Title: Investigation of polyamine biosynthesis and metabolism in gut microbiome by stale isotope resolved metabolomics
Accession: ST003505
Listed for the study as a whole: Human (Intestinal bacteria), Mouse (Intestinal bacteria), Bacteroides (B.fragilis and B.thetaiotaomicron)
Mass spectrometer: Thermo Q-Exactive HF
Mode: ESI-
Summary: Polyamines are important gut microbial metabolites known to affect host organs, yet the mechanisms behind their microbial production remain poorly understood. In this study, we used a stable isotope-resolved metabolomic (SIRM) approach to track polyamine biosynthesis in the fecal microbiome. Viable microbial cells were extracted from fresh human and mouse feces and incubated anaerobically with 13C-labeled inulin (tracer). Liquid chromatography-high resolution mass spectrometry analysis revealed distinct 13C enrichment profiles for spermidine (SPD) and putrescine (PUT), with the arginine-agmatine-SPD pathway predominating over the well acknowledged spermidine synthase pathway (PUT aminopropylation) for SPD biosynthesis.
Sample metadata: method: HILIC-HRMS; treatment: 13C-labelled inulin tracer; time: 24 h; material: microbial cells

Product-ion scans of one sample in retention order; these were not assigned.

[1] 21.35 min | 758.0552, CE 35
VERY STRONG: [62.9324; 68.0816; 273.0894; 341.4067; 386.1602; 446.8601; 626.0550; 744.9031]

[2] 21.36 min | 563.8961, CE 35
VERY STRONG: [56.8451; 68.7070; 83.1909; 137.0619; 147.9922; 458.7339]

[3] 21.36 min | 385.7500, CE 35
VERY STRONG: [54.6769; 71.1257; 79.9219; 96.9908; 280.8865]

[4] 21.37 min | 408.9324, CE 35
VERY STRONG: [59.2726; 65.3252; 67.1113; 200.2582; 304.1395; 334.2208]

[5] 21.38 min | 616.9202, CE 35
VERY STRONG: [57.9028; 66.0289; 98.9665; 226.9502; 291.3144; 302.1307; 584.1409]

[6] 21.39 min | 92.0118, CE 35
VERY STRONG: [50.2956; 51.7731; 54.3199; 55.0340; 56.2188; 56.2266; 58.3191; 66.0556; 74.3485]

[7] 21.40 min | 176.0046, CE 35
VERY STRONG: [50.2423; 56.9693; 58.1501; 61.3280; 65.3219; 66.1967; 71.4047; 75.1225; 87.3522; 93.5564; 112.8781; 114.2377]

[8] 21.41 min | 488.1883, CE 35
VERY STRONG: [137.3951; 150.0818; 162.4740; 221.5159; 362.6426]

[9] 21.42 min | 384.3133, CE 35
VERY STRONG: [200.1527; 264.2719; 359.3178; 362.0523; 377.3233]

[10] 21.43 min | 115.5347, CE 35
VERY STRONG: [54.0304; 75.3101; 75.9250; 80.9353]

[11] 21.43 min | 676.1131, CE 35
VERY STRONG: [52.9216; 54.0582; 141.8138; 157.1206; 238.2304; 265.0636; 296.9721; 547.6773; 588.2607]

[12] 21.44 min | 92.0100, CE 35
VERY STRONG: [50.1556; 50.7437]

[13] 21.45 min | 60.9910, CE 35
VERY STRONG: [59.4948; 60.5734]

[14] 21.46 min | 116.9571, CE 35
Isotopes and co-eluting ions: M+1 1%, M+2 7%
VERY STRONG: [53.9175; 55.4212; 60.4026; 71.3616; 81.1272; 108.3266]

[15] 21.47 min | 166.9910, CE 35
VERY STRONG: [52.0277; 83.4659; 86.0620; 87.4482; 106.3674; 110.5983; 159.4655; 162.5837]

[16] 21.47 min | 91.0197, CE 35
VERY STRONG: [51.0003; 60.6040; 79.1071; 80.2550]

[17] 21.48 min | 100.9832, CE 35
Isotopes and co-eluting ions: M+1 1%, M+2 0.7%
VERY STRONG: [52.3446; 54.6814; 57.0951; 74.3104; 83.6856; 85.5462]

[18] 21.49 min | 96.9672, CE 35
VERY STRONG: [52.3751; 55.4534; 94.1332]

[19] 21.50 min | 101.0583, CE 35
VERY STRONG: [59.8232; 66.3509; 86.9277; 90.3759]

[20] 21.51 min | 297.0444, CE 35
VERY STRONG: [55.3255; 58.5288; 63.9031; 72.3400; 83.0611; 92.4630; 158.1161]

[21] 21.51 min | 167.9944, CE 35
VERY STRONG: [68.9936]

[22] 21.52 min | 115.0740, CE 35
VERY STRONG: [63.2604; 64.4107; 66.6825; 71.6609; 82.5817; 85.7923; 112.1657]

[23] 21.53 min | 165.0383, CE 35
VERY STRONG: [149.0070]
STRONG: [165.0384]
MEDIUM: [92.9991; 121.0274; 150.0072]

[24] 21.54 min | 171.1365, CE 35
VERY STRONG: [69.8940; 70.4159; 73.0565; 76.8137; 77.3005; 100.4914; 105.1566]

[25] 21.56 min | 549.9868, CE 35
VERY STRONG: [83.9086; 87.0496; 158.8291; 267.0036; 329.0767; 545.8302]

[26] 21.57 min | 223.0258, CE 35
VERY STRONG: [223.0258]
STRONG: [92.9990; 156.9404]
MEDIUM: [56.9937; 74.9883; 90.9691; 149.0071; 206.9941]
WEAK: [93.9019; 107.9147]

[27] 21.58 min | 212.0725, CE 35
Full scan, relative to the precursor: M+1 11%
VERY STRONG: [52.1381; 57.4451; 71.3397; 72.7861; 90.1629; 156.6122]

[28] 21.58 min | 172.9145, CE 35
VERY STRONG: [53.1722; 54.1957; 55.0096; 117.7957; 118.0393; 169.7939]

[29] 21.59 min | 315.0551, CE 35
VERY STRONG: [50.4921; 61.3954; 68.8290; 74.7301; 77.9478; 78.7926; 100.2149; 116.5884; 203.4073]

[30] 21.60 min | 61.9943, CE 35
VERY STRONG: [52.1217]

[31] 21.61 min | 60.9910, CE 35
VERY STRONG: [60.9910]

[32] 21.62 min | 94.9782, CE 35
VERY STRONG: [51.8257; 60.5776; 65.7444; 73.1130]

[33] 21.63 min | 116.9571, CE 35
VERY STRONG: [60.9910]
STRONG: [72.9675]

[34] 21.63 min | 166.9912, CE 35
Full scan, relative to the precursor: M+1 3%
VERY STRONG: [68.9936]
MEDIUM: [56.4122; 58.6987; 62.8560; 82.4838; 96.4188; 116.0999; 160.5605]

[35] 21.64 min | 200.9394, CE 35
VERY STRONG: [50.2873; 69.6242; 86.6419; 122.4909; 122.6268; 142.1245; 180.5430]

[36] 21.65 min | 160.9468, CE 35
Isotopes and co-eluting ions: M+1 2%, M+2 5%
VERY STRONG: [58.9559; 92.0668; 94.1284; 131.1424]

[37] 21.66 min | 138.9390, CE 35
VERY STRONG: [55.8747; 70.3467; 118.4632]

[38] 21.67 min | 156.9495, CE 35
VERY STRONG: [61.7656; 63.1059; 86.9603; 93.2569; 94.3439; 107.5406; 120.8281]

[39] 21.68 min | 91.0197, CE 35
VERY STRONG: [50.0480; 53.8587; 60.2431]

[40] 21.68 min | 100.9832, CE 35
VERY STRONG: [56.9938]
STRONG: [60.9911]
MEDIUM: [79.9668]

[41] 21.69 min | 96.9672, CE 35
VERY STRONG: [64.8447; 75.7313]

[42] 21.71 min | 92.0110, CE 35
VERY STRONG: [55.8983; 61.9048; 69.9343; 70.0201; 72.0466; 73.9486; 79.0217]

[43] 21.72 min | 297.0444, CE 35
VERY STRONG: [149.0071; 264.9819]
MEDIUM: [281.0144; 282.9931; 297.0438]

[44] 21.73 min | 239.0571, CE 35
VERY STRONG: [57.0093; 90.0636; 215.7627; 223.0257]

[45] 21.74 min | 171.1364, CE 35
VERY STRONG: [63.1659; 63.3582; 73.0881; 77.4401; 89.3167; 111.4874]

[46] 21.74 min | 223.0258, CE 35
VERY STRONG: [56.0519; 125.0730; 159.9802]

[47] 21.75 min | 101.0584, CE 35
VERY STRONG: [56.5694; 59.8930; 65.1844; 74.5784; 89.4503; 95.4922; 96.4847]

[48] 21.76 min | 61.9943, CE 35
VERY STRONG: [52.0135; 53.2942]

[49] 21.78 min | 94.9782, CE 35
VERY STRONG: [76.9678; 94.9783]

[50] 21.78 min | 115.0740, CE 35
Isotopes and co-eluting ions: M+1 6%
VERY STRONG: [50.3005; 54.1897; 57.8886; 63.8993; 85.2680; 96.3471; 96.4963; 107.4348]

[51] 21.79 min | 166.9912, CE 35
VERY STRONG: [68.9936]
